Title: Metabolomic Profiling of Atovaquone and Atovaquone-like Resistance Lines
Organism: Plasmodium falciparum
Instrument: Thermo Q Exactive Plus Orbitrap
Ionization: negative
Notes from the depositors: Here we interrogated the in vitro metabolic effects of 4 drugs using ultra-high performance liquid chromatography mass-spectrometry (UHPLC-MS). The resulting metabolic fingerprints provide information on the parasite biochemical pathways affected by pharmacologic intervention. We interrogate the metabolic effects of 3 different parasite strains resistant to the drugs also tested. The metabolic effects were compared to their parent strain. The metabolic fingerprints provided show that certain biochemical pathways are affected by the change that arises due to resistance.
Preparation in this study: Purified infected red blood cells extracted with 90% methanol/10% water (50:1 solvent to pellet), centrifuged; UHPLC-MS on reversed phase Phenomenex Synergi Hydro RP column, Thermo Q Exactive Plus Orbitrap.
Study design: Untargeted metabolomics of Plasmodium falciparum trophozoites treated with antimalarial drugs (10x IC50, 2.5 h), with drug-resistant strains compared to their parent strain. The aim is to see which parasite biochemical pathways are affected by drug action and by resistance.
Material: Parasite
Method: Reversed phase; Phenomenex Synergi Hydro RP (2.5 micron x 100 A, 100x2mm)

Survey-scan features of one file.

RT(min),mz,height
19.29,386.266,5.2e4
19.29,649.516,4.6e4
19.29,381.312,4.6e4
19.30,356.244,2.1e5
19.30,322.185,1.8e5
19.30,298.163,1.6e5
19.30,331.260,8.0e4
19.31,627.532,2.4e5
19.31,306.207,1.6e5
19.31,416.321,7.1e4
19.31,330.184,5.3e4
19.31,393.270,5.0e4
19.31,565.456,4.8e4
19.31,647.537,4.5e4
19.32,431.334,2.5e5
19.32,611.537,2.4e5
19.32,471.380,1.4e5
19.32,625.516,1.3e5
19.32,543.474,1.3e5
19.32,592.542,1.1e5
19.32,485.432,8.6e4
19.32,680.595,7.7e4
19.32,623.537,7.5e4
19.32,555.474,6.9e4
19.32,682.611,6.8e4
19.32,608.537,6.1e4
19.32,607.506,6.0e4
19.32,501.391,5.8e4
19.32,650.547,5.6e4
19.32,597.521,5.0e4
19.32,364.281,4.9e4
19.32,624.569,4.9e4
19.32,490.312,4.7e4
19.33,422.294,2.4e5
19.33,675.602,2.1e5
19.33,738.947,1.6e5
19.33,386.328,1.6e5
19.33,368.969,1.6e5
19.33,309.171,1.5e5
19.33,362.283,1.5e5
19.33,622.553,1.4e5
19.33,593.526,9.8e4
19.33,333.231,8.6e4
19.33,344.223,7.6e4
19.33,553.458,6.6e4
19.33,512.406,5.7e4
19.33,372.312,5.6e4
19.33,384.265,5.1e4
19.33,535.448,4.7e4
19.33,297.255,4.5e4
19.34,940.156,1.4e5
19.34,527.479,9.0e4
19.35,331.216,2.8e5
19.35,398.210,7.3e4
19.35,418.354,6.0e4
19.35,263.129,5.5e4
19.35,632.465,5.4e4
19.35,349.213,4.6e4
19.36,730.501,2.8e5
19.36,668.486,2.6e5
19.36,260.187,2.3e5
19.36,663.507,1.8e5
19.36,470.396,1.5e5
19.36,666.470,1.5e5
19.36,716.556,1.5e5
19.36,662.584,1.4e5
19.36,576.402,1.3e5
19.36,634.480,9.2e4
19.36,694.574,9.0e4
19.36,665.523,8.4e4
19.36,648.460,7.3e4
19.36,724.568,6.5e4
19.36,707.496,5.5e4
19.36,749.544,5.3e4
19.36,346.975,4.9e4
19.36,290.197,4.8e4
19.36,426.323,4.7e4
19.37,757.510,2.9e5
19.37,382.260,1.9e5
19.37,334.902,1.9e5
19.37,716.533,1.3e5
19.37,467.185,1.1e5
19.37,401.302,1.1e5
19.37,568.433,9.8e4
19.37,336.899,9.4e4
19.37,719.534,9.1e4
19.37,636.460,8.8e4
19.37,721.549,8.4e4
19.37,680.485,7.3e4
19.37,471.292,7.1e4
19.37,624.459,6.6e4
19.37,664.454,5.6e4
19.37,431.273,5.4e4
19.37,408.239,5.1e4
19.37,720.517,4.4e4
19.38,667.502,2.6e5
19.38,672.460,2.1e5
19.38,320.223,2.1e5
19.38,332.905,1.4e5
19.38,263.213,1.2e5
19.38,430.256,9.8e4
19.38,425.219,7.7e4
19.38,265.181,7.3e4
19.38,429.278,6.9e4
19.38,691.501,6.9e4
19.38,463.248,6.4e4
19.38,594.412,6.3e4
19.38,362.217,6.1e4
19.38,435.248,5.6e4
19.38,394.352,4.8e4
19.38,536.334,4.6e4
19.39,403.237,1.3e5
19.39,301.250,7.7e4
19.39,626.475,7.2e4
19.39,373.244,7.1e4
19.39,429.325,4.7e4
19.39,531.266,4.7e4
19.39,693.480,4.5e4
19.40,717.518,1.6e5
19.40,617.465,6.8e4
19.40,377.208,4.5e4
19.41,393.349,1.5e5
19.41,663.470,1.2e5
19.41,610.444,5.8e4
19.42,636.532,2.6e5
19.42,280.179,1.6e5
19.42,566.417,8.7e4
19.42,737.545,5.1e4
19.43,286.202,2.5e5
19.43,355.224,2.4e5
19.43,723.565,1.3e5
19.43,609.460,8.6e4
19.43,324.291,5.1e4
19.43,306.171,4.4e4
19.44,536.370,3.0e5
19.44,441.406,5.6e4
19.44,610.480,4.9e4
19.45,578.417,1.8e5
19.45,469.328,1.3e5
19.45,372.214,1.0e5
19.45,638.475,6.3e4
19.45,294.184,4.9e4
19.45,385.227,1.8e5
19.45,385.307,1.6e5
19.45,347.234,1.2e5
19.45,413.266,1.1e5
19.45,667.538,1.0e5
19.45,318.229,1.0e5
19.45,319.216,1.0e5
19.45,347.211,9.2e4
19.45,387.250,9.1e4
19.45,396.239,8.0e4
19.45,405.259,7.4e4
19.45,356.317,7.2e4
19.45,282.948,6.3e4
19.45,455.422,6.1e4
19.45,608.428,5.9e4
19.45,411.250,5.6e4
19.45,624.496,5.1e4
19.45,370.215,4.9e4
19.45,320.187,4.9e4
19.45,404.262,4.7e4
19.46,371.255,2.9e5
19.46,274.202,1.4e5
19.46,336.218,1.1e5
19.46,433.357,1.0e5
19.46,265.192,6.5e4
19.46,433.271,5.9e4
19.46,374.217,5.9e4
19.46,293.224,5.9e4
19.46,258.171,5.7e4
19.46,497.360,5.6e4
19.46,393.270,5.5e4
19.46,397.380,5.1e4
19.46,747.564,5.0e4
19.46,419.330,4.7e4
19.47,305.208,2.4e5
19.47,394.333,1.1e5
19.47,494.396,6.8e4
19.47,542.479,6.5e4
19.47,375.242,6.3e4
19.47,250.153,5.3e4
19.48,316.169,2.1e5
19.48,458.405,1.7e5
19.48,292.205,1.1e5
19.48,331.180,7.0e4
19.48,607.506,5.5e4
19.48,318.208,5.5e4
19.48,281.164,4.8e4
19.49,391.274,1.9e5
19.49,355.297,1.4e5
19.49,424.344,9.1e4
19.49,410.339,8.8e4
19.49,592.433,7.1e4
19.49,303.218,5.6e4
19.50,425.339,1.4e5
19.50,257.176,1.1e5
19.50,415.354,1.1e5
19.50,388.233,6.8e4
19.50,507.344,6.7e4
